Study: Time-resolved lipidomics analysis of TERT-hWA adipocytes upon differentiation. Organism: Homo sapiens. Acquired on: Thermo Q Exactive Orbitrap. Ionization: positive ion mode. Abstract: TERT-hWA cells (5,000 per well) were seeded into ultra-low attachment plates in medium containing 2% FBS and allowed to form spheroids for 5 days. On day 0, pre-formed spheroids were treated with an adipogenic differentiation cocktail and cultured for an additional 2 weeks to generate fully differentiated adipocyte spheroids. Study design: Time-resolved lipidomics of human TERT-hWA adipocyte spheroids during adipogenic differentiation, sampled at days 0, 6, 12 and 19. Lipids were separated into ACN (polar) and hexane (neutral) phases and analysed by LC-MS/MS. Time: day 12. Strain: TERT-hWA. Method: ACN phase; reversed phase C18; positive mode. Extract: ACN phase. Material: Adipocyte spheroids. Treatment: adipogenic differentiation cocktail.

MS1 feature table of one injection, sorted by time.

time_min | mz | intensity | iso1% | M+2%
24.84 | 641.8385 | 9.1e4 | - | -
24.88 | 269.0745 | 6.0e4 | - | -
24.93 | 556.9442 | 5.7e4 | - | -
24.93 | 334.2952 | 4.4e4 | - | -
24.93 | 290.2774 | 4.4e4 | - | -
24.93 | 263.1636 | 4.3e4 | - | -
24.97 | 297.2790 | 5.4e4 | - | -
24.97 | 349.2373 | 5.0e4 | - | -
25.01 | 674.7756 | 5.0e4 | - | -
25.01 | 833.2429 | 4.3e4 | - | -
25.06 | 327.3819 | 5.5e4 | - | -
25.06 | 371.8850 | 5.2e4 | - | -
25.06 | 369.2977 | 4.9e4 | - | -
25.06 | 409.9185 | 4.6e4 | - | -
25.10 | 329.2303 | 5.6e4 | - | -
25.10 | 339.1780 | 4.8e4 | - | -
25.15 | 402.3582 | 5.4e4 | - | -
25.15 | 604.7905 | 4.5e4 | - | -
25.19 | 291.1569 | 6.2e4 | - | -
25.19 | 400.2975 | 5.7e4 | - | -
25.19 | 463.1315 | 5.7e4 | - | -
25.19 | 538.8005 | 5.2e4 | - | -
25.19 | 585.4773 | 5.1e4 | - | -
25.19 | 489.8768 | 4.9e4 | - | -
25.19 | 323.1822 | 4.3e4 | - | -
25.24 | 420.9686 | 7.9e4 | - | -
25.24 | 276.1446 | 5.3e4 | - | -
25.24 | 281.2109 | 5.0e4 | - | -
25.24 | 421.8890 | 5.0e4 | - | -
25.24 | 427.2461 | 4.7e4 | - | -
25.24 | 688.5221 | 4.5e4 | - | -
25.28 | 344.1855 | 5.7e4 | - | -
25.28 | 352.1032 | 5.5e4 | - | -
25.28 | 405.2638 | 4.5e4 | - | -
25.32 | 300.1137 | 6.0e4 | - | -
25.32 | 344.0350 | 5.5e4 | - | -
25.32 | 353.2300 | 4.8e4 | - | -
25.32 | 387.1360 | 4.8e4 | - | -
25.37 | 268.1992 | 5.0e4 | - | -
25.41 | 379.2534 | 4.6e4 | - | -
25.41 | 820.7784 | 4.4e4 | - | -
25.46 | 267.2320 | 5.8e4 | - | -
25.46 | 327.3819 | 5.7e4 | - | -
25.50 | 302.1965 | 1.1e5 | - | -
25.50 | 355.2820 | 8.0e4 | - | -
25.50 | 357.2038 | 5.8e4 | - | -
25.54 | 399.1784 | 5.8e4 | - | -
25.59 | 279.1802 | 6.3e4 | - | -
25.72 | 300.2537 | 4.8e4 | - | -
25.77 | 371.1014 | 5.3e4 | - | -
25.77 | 289.9319 | 5.2e4 | - | -
25.77 | 631.8100 | 4.4e4 | - | -
25.81 | 306.2426 | 7.6e4 | - | -
25.81 | 429.3194 | 6.9e4 | - | -
25.81 | 328.2485 | 5.6e4 | - | -
25.85 | 386.1518 | 1.3e5 | - | -
25.85 | 344.1860 | 4.8e4 | - | -
25.90 | 307.1520 | 5.5e4 | - | -
25.90 | 258.2068 | 5.2e4 | - | -
25.94 | 352.2339 | 6.1e4 | - | -
25.94 | 346.0321 | 6.0e4 | - | -
25.94 | 344.0350 | 5.2e4 | - | -
25.94 | 407.2795 | 4.9e4 | - | -
25.94 | 273.1390 | 4.9e4 | - | -
25.94 | 585.4768 | 4.8e4 | - | -
26.03 | 281.0998 | 5.0e4 | - | -
26.03 | 362.2269 | 4.8e4 | - | -
26.07 | 601.4722 | 5.6e4 | - | -
26.07 | 355.1733 | 5.6e4 | - | -
26.07 | 281.2108 | 4.5e4 | - | -
26.12 | 536.8035 | 6.8e4 | - | -
26.12 | 272.2588 | 6.1e4 | - | -
26.12 | 325.2209 | 5.4e4 | - | -
26.16 | 462.1471 | 6.7e4 | - | -
26.16 | 638.6565 | 5.5e4 | - | -
26.16 | 604.7905 | 4.7e4 | - | -
26.16 | 594.6022 | 4.5e4 | - | -
26.21 | 560.5217 | 6.1e4 | - | -
26.21 | 427.2461 | 4.7e4 | - | -
26.25 | 252.0507 | 6.7e4 | - | -
26.25 | 322.2957 | 5.4e4 | - | -
26.25 | 297.2057 | 5.3e4 | - | -
26.25 | 291.1569 | 4.3e4 | - | -
26.29 | 291.1936 | 5.3e4 | - | -
26.29 | 563.8223 | 5.0e4 | - | -
26.34 | 680.8670 | 6.2e4 | - | -
26.34 | 538.8007 | 5.7e4 | - | -
26.34 | 280.1756 | 4.9e4 | - | -
26.38 | 273.1390 | 5.1e4 | - | -
26.38 | 284.2222 | 4.2e4 | - | -
26.43 | 357.2039 | 5.0e4 | - | -
26.43 | 332.8401 | 4.8e4 | - | -
26.47 | 364.1754 | 5.1e4 | - | -
26.47 | 402.3581 | 5.1e4 | - | -
26.52 | 349.2371 | 5.4e4 | - | -
26.52 | 253.1207 | 5.4e4 | - | -
26.52 | 585.4769 | 5.1e4 | - | -
26.56 | 670.8380 | 5.8e4 | - | -
26.56 | 606.7877 | 4.6e4 | - | -
26.60 | 456.2303 | 6.0e4 | - | -
26.60 | 555.4664 | 5.7e4 | - | -
26.60 | 463.1317 | 5.4e4 | - | -
26.60 | 478.9276 | 5.4e4 | - | -
26.65 | 367.2102 | 5.2e4 | - | -
26.69 | 320.2071 | 1.1e5 | - | -
26.69 | 513.4199 | 9.6e4 | - | -
26.69 | 258.2068 | 5.3e4 | - | -
26.74 | 380.2284 | 6.7e4 | - | -
26.78 | 284.2223 | 4.6e4 | - | -
26.82 | 309.2838 | 6.0e4 | - | -
26.87 | 774.2741 | 8.4e4 | - | -
26.87 | 272.2224 | 6.7e4 | - | -
26.87 | 646.4598 | 6.3e4 | - | -
26.87 | 405.2640 | 6.1e4 | - | -
26.87 | 419.3522 | 5.8e4 | - | -
26.87 | 307.1897 | 5.1e4 | - | -
26.87 | 300.2538 | 5.0e4 | - | -
26.87 | 307.3043 | 4.8e4 | - | -
26.91 | 409.3726 | 9.1e4 | - | -
26.91 | 536.8037 | 5.6e4 | - | -
26.91 | 378.3217 | 5.2e4 | - | -
26.96 | 269.1749 | 1.2e5 | - | -
26.96 | 339.1784 | 6.1e4 | - | -
26.96 | 261.1313 | 5.1e4 | - | -
26.96 | 299.1852 | 4.8e4 | - | -
26.96 | 357.2038 | 4.7e4 | - | -
27.00 | 277.1417 | 1.2e5 | - | -
27.00 | 276.2174 | 7.1e4 | - | -
27.00 | 341.9301 | 7.1e4 | - | -
27.00 | 332.8402 | 6.6e4 | - | -
27.00 | 628.1940 | 6.3e4 | - | -
27.00 | 833.2426 | 5.3e4 | - | -
27.00 | 538.1465 | 5.2e4 | - | -
27.05 | 274.8817 | 1.3e5 | - | -
27.05 | 562.5207 | 8.4e4 | - | -
27.05 | 332.8973 | 7.7e4 | - | -
27.05 | 310.2005 | 7.1e4 | - | -
27.05 | 305.1720 | 5.6e4 | - | -
27.05 | 374.2176 | 5.6e4 | - | -
27.05 | 290.2775 | 5.5e4 | - | -
27.09 | 571.4619 | 1.2e5 | - | -
27.09 | 478.1789 | 9.9e4 | - | -
27.09 | 321.2057 | 6.9e4 | - | -
27.09 | 688.5215 | 5.7e4 | - | -
27.09 | 289.1777 | 5.5e4 | - | -
27.09 | 278.1602 | 4.6e4 | - | -
27.13 | 264.9102 | 8.0e4 | - | -
27.13 | 377.2691 | 7.4e4 | - | -
27.13 | 280.1757 | 5.1e4 | - | -
27.13 | 389.1123 | 5.0e4 | - | -
27.13 | 334.3319 | 4.9e4 | - | -
27.13 | 286.2745 | 4.9e4 | - | -
27.18 | 334.1863 | 1.6e5 | - | -
27.18 | 256.1758 | 9.2e4 | - | -
27.18 | 665.4615 | 7.2e4 | - | -
27.18 | 272.2589 | 6.3e4 | - | -
27.22 | 283.1903 | 8.4e4 | - | -
27.22 | 389.3465 | 8.2e4 | - | -
27.22 | 320.2435 | 8.0e4 | - | -
27.22 | 348.2021 | 7.7e4 | - | -
27.22 | 326.2544 | 6.4e4 | - | -
27.22 | 460.3063 | 5.6e4 | - | -
27.22 | 402.3581 | 5.4e4 | - | -
27.27 | 356.2795 | 1.5e5 | - | -
27.27 | 433.3318 | 1.3e5 | - | -
27.27 | 392.2288 | 8.1e4 | - | -
27.27 | 291.1569 | 6.0e4 | - | -
27.31 | 272.1496 | 1.6e5 | - | -
27.31 | 626.2124 | 7.3e4 | - | -
27.31 | 290.9526 | 7.1e4 | - | -
27.31 | 391.2583 | 6.6e4 | - | -
27.31 | 560.4236 | 6.0e4 | - | -
27.31 | 334.2952 | 5.2e4 | - | -
27.31 | 409.9179 | 5.0e4 | - | -
27.31 | 360.2017 | 4.8e4 | - | -
27.36 | 274.1651 | 1.4e5 | - | -
27.36 | 411.1728 | 1.3e5 | - | -
27.36 | 498.4006 | 6.2e4 | - | -
27.36 | 300.2169 | 6.1e4 | - | -
27.36 | 285.2061 | 5.2e4 | - | -
27.36 | 369.2977 | 5.1e4 | - | -
27.40 | 323.1823 | 5.3e4 | - | -
27.44 | 288.1808 | 1.2e5 | - | -
27.44 | 313.2739 | 1.2e5 | - | -
27.44 | 295.2269 | 1.1e5 | - | -
27.44 | 765.5786 | 9.6e4 | - | -
27.44 | 476.4192 | 6.9e4 | - | -
27.44 | 400.8847 | 6.7e4 | - | -
27.44 | 594.6025 | 6.6e4 | - | -
27.44 | 463.1316 | 5.9e4 | - | -
27.44 | 353.2304 | 5.8e4 | - | -
27.44 | 268.1992 | 5.8e4 | - | -
27.44 | 256.1624 | 5.5e4 | - | -
27.44 | 273.1391 | 5.2e4 | - | -
27.44 | 307.1895 | 5.2e4 | - | -
27.44 | 408.3324 | 4.3e4 | - | -
27.49 | 420.2601 | 8.9e4 | - | -
27.49 | 387.1362 | 5.8e4 | - | -
27.49 | 641.8383 | 5.1e4 | - | -
27.53 | 289.9319 | 1.3e5 | - | -
